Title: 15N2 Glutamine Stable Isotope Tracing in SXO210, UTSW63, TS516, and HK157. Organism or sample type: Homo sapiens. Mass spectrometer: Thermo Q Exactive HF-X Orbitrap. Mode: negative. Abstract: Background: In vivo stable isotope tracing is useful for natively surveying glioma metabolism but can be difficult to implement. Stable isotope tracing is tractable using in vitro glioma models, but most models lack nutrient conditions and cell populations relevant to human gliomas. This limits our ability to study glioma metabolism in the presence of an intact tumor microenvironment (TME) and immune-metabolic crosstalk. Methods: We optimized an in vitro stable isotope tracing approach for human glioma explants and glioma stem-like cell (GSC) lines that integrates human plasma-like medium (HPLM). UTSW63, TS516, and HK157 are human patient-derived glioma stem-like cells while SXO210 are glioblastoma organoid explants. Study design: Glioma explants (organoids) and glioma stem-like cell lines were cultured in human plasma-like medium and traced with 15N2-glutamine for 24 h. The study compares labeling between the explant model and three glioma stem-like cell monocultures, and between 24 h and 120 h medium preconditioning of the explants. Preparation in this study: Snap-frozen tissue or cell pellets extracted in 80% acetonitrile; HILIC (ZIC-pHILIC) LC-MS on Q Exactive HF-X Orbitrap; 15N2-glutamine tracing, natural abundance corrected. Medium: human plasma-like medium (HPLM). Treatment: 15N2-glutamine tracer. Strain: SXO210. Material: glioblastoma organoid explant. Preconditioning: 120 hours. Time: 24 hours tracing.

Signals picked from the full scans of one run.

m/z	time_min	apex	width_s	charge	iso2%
162.960	4.98	6.9e4	14	-	-
321.010	4.98	6.6e4	6	-	-
135.045	4.98	5.8e4	26	-	-
103.015	4.98	5.5e4	6	-	-
140.072	4.98	4.7e4	65	-	-
305.036	4.98	4.7e4	5	-	-
154.947	5.00	9.9e5	5	-	-
110.025	5.00	3.9e5	12	-	-
325.065	5.00	3.0e5	9	1	-
173.957	5.00	3.0e5	5	-	-
194.906	5.00	2.6e5	5	-	-
306.058	5.00	2.4e5	9	-	-
271.105	5.00	1.8e5	86	-	-
495.117	5.00	1.7e5	3	-	-
196.065	5.00	1.6e5	24	-	-
174.955	5.00	1.4e5	7	-	-
144.066	5.00	1.2e5	9	-	-
341.039	5.00	1.1e5	9	-	-
289.061	5.00	9.8e4	10	-	-
204.970	5.00	9.8e4	21	-	-
140.035	5.00	9.6e4	14	-	-
425.013	5.00	5.6e4	9	-	-
133.992	5.00	5.2e4	12	-	-
136.948	5.00	4.8e4	20	-	-
187.109	5.02	6.2e4	9	-	-
157.006	5.02	4.8e4	66	-	-
132.868	5.04	1.7e5	13	-	-
119.011	5.04	7.9e4	12	-	-
161.045	5.04	7.2e4	19	-	-
379.100	5.04	5.8e4	5	-	-
115.015	5.06	1.1e5	13	-	-
165.015	5.06	8.2e4	10	-	-
293.150	5.08	6.7e4	13	-	-
401.083	5.08	4.8e4	6	-	-
200.002	5.09	4.2e5	10	1	-
587.307	5.09	2.2e5	14	1	-
135.034	5.09	2.1e5	9	-	-
346.119	5.09	1.3e5	12	-	-
254.990	5.09	1.3e5	13	-	-
155.004	5.09	1.2e5	14	-	-
